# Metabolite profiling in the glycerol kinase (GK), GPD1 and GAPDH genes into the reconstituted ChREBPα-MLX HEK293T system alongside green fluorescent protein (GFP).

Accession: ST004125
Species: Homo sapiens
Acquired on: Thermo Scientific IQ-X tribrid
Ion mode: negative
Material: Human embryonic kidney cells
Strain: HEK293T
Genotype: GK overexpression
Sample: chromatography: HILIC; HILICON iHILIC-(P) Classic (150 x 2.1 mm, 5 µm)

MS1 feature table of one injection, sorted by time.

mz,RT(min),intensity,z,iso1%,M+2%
209.959,4.56,1.9e4,-,-,-
207.961,4.56,1.6e4,-,-,-
221.012,4.58,1.1e5,-,-,-
89.021,4.58,4.8e4,-,-,-
142.917,4.58,4.1e4,-,-,-
247.063,4.58,3.4e4,-,-,-
283.068,4.58,2.5e4,-,-,-
425.171,4.58,1.4e4,-,-,-
237.086,4.61,8.1e4,-,-,-
140.919,4.61,3.7e4,-,-,-
113.061,4.63,1.6e4,-,-,-
282.993,4.68,8.7e4,1,7,96
89.020,4.68,2.6e4,-,-,-
96.977,4.68,2.1e4,-,-,-
185.022,4.68,1.4e4,-,-,-
80.917,4.71,2.0e5,-,-,-
173.057,4.71,9.6e4,1,5,-
441.166,4.71,5.9e4,1,24,-
310.096,4.71,3.2e4,1,13,-
176.072,4.71,2.1e4,-,-,-
157.025,4.73,1.4e5,-,-,-
113.036,4.73,6.8e4,-,-,-
155.046,4.76,2.2e4,-,-,-
246.044,4.76,1.6e4,-,-,-
278.124,4.81,1.8e4,-,-,-
514.673,4.84,2.8e4,2,48,-
295.807,4.84,1.9e4,-,-,-
259.073,4.84,1.8e4,-,-,-
166.054,4.89,8.6e4,1,6,5
76.970,4.89,8.5e4,-,-,-
140.996,4.89,4.6e4,-,-,-
126.905,4.91,1.3e5,-,-,-
89.028,4.91,7.5e4,-,-,-
114.056,4.91,6.4e4,-,-,-
116.960,4.91,5.2e4,-,-,-
270.812,4.91,4.5e4,-,-,-
95.980,4.91,4.4e4,-,-,-
121.029,4.91,3.5e4,-,-,-
501.665,4.91,3.3e4,2,39,-
275.047,4.91,3.0e4,1,10,-
165.019,4.91,2.9e4,1,10,-
170.997,4.91,2.1e4,-,-,-
254.698,4.91,2.1e4,3,23,-
89.020,4.91,2.0e4,-,-,-
184.002,4.91,1.6e4,-,-,-
157.123,4.91,1.5e4,-,-,-
168.028,4.91,1.5e4,-,-,-
148.040,4.91,1.3e4,-,-,-
129.019,4.91,1.3e4,-,-,-
221.012,4.99,5.2e4,-,-,-
146.041,4.99,4.3e4,-,-,-
171.066,4.99,3.2e4,1,10,-
487.649,4.99,2.6e4,2,42,-
158.082,5.01,1.4e5,1,8,-
389.125,5.01,8.6e4,1,13,-
166.018,5.01,1.6e4,-,-,-
130.093,5.04,1.5e5,-,-,-
101.024,5.04,1.0e5,1,4,-
130.095,5.04,5.0e4,-,-,-
130.096,5.04,3.1e4,-,-,-
71.014,5.04,2.9e4,-,-,-
225.024,5.04,2.2e4,-,-,-
152.023,5.04,1.9e4,-,-,-
108.020,5.04,1.5e4,-,-,-
130.092,5.06,2.0e5,1,15,23
146.049,5.06,8.3e4,-,-,-
146.051,5.06,8.1e4,-,-,-
146.052,5.06,5.6e4,-,-,-
267.073,5.06,5.3e4,-,-,-
148.050,5.06,4.3e4,-,-,-
311.024,5.06,2.0e4,-,-,-
295.050,5.06,1.7e4,-,-,-
269.054,5.06,1.3e4,-,-,-
102.056,5.09,4.8e4,-,-,-
178.072,5.09,4.5e4,-,-,-
298.079,5.09,3.6e4,-,-,-
152.048,5.12,2.8e4,-,-,-
301.085,5.12,1.9e4,-,-,-
146.054,5.17,2.5e4,-,-,-
202.108,5.17,1.4e4,-,-,-
134.074,5.22,2.7e4,-,-,-
184.098,5.24,1.2e5,1,10,-
233.078,5.24,9.4e4,1,9,-
196.073,5.24,5.3e4,-,-,-
224.023,5.24,1.9e4,-,-,-
167.836,5.27,5.1e4,-,-,-
256.094,5.27,3.9e4,1,10,-
171.831,5.27,2.8e4,-,-,-
121.041,5.27,1.7e4,-,-,-
343.097,5.27,1.4e4,-,-,-
130.092,5.29,1.6e5,1,5,22
130.090,5.29,1.6e5,1,15,22
190.072,5.29,8.3e4,-,-,-
158.082,5.29,8.2e4,1,9,-
169.834,5.29,6.7e4,-,-,-
266.089,5.29,4.0e4,-,-,-
131.084,5.29,3.3e4,-,-,-
302.066,5.29,3.0e4,-,-,-
194.906,5.29,2.0e4,-,-,-
685.200,5.29,1.8e4,1,32,-
